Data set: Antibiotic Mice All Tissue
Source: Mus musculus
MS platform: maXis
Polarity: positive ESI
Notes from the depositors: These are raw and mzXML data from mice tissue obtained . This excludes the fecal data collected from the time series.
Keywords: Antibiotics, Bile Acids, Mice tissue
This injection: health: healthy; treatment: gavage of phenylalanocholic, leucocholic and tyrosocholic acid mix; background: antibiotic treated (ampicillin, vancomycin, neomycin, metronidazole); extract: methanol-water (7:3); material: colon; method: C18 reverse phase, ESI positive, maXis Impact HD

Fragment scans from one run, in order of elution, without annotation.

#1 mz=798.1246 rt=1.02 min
#1 160.0749,999
#2 161.0788,126
#3 177.1025,155
#4 622.0281,107

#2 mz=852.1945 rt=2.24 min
#1 86.0970,212
#2 144.0605,41
#3 204.0858,85
#4 229.1479,52
#5 231.1692,999
#6 232.1728,71
#7 233.1915,50
#8 274.0959,61
#9 622.0360,280
#10 623.0425,43

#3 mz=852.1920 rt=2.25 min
#1 120.0786,41
#2 132.0915,44
#3 185.1649,120
#4 201.1195,59
#5 204.0885,81
#6 228.0654,45
#7 229.1512,47
#8 231.1677,999
#9 232.1714,110
#10 233.1500,127
#11 366.1381,54
#12 621.9733,48
#13 622.0278,405
#14 623.0309,74

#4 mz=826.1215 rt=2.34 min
#1 145.0363,43
#2 146.0609,101
#3 159.0935,63
#4 188.0718,914
#5 189.0735,108
#6 204.0877,83
#7 205.0964,381
#8 206.1032,96
#9 366.1383,71
#10 622.0286,999
#11 623.0294,271
#12 624.0899,45

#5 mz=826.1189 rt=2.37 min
#1 146.0600,61
#2 159.0900,51
#3 188.0705,600
#4 189.0738,188
#5 204.0854,75
#6 205.0957,203
#7 206.0981,42
#8 622.0287,999
#9 623.0294,211

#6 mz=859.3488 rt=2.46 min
#1 127.0437,94
#2 163.0587,310
#3 168.0638,233
#4 173.0929,202
#5 186.0772,121
#6 204.0866,999
#7 205.0925,106
#8 274.0909,271
#9 292.0978,152
#10 366.1401,363
#11 528.1694,110
#12 534.2390,92
#13 704.3430,573
#14 705.3386,175

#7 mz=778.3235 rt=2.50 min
#1 126.0541,95
#2 138.0534,164
#3 145.0490,118
#4 163.0605,418
#5 168.0615,169
#6 173.0931,378
#7 186.0759,135
#8 204.0851,999
#9 274.1364,151
#10 366.1337,200
#11 431.2140,93
#12 532.2580,124
#13 704.3509,276
#14 705.3492,163

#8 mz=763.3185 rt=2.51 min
#1 145.0479,105
#2 163.0604,191
#3 168.0632,219
#4 173.0913,167
#5 186.0750,185
#6 204.0863,999
#7 205.0842,75
#8 274.1392,72
#9 366.1402,111
#10 431.2075,89
#11 501.2651,96
#12 532.2676,123
#13 704.3497,301
#14 705.3516,126

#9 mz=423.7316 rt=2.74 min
#1 102.0536,243
#2 114.0536,321
#3 129.1038,999
#4 130.0868,131
#5 130.1063,167
#6 147.1136,330
#7 227.0618,179
#8 230.1466,248
#9 245.0795,204
#10 248.1592,548
#11 258.1396,140
#12 341.1551,146
#13 376.2481,209
#14 389.1734,239

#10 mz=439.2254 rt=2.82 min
#1 110.0706,524
#2 143.1171,813
#3 171.1132,359
#4 199.1060,240
#5 215.1389,999
#6 216.1429,173
#7 221.1014,209
#8 227.1020,268
#9 230.0405,439
#10 231.0433,161
#11 267.1078,356
#12 356.1464,326
#13 396.1507,370
#14 424.1450,315

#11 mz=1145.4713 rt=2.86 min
#1 204.0878,73
#2 233.1503,186
#3 325.1144,75
#4 366.1663,70
#5 441.1439,70
#6 479.2681,69
#7 497.2603,999
#8 498.2667,207
#9 528.1943,77
#10 659.3259,156
#11 660.3240,95
#12 821.3724,235
#13 822.3653,215
#14 983.4531,66

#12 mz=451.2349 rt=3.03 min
#1 116.0703,152
#2 120.0779,190
#3 171.0863,140
#4 173.1295,198
#5 175.0931,197
#6 177.0988,279
#7 181.0486,999
#8 187.0784,139
#9 187.0986,162
#10 201.1262,230
#11 229.1159,139
#12 301.1864,141
#13 388.2254,185
#14 398.1907,118
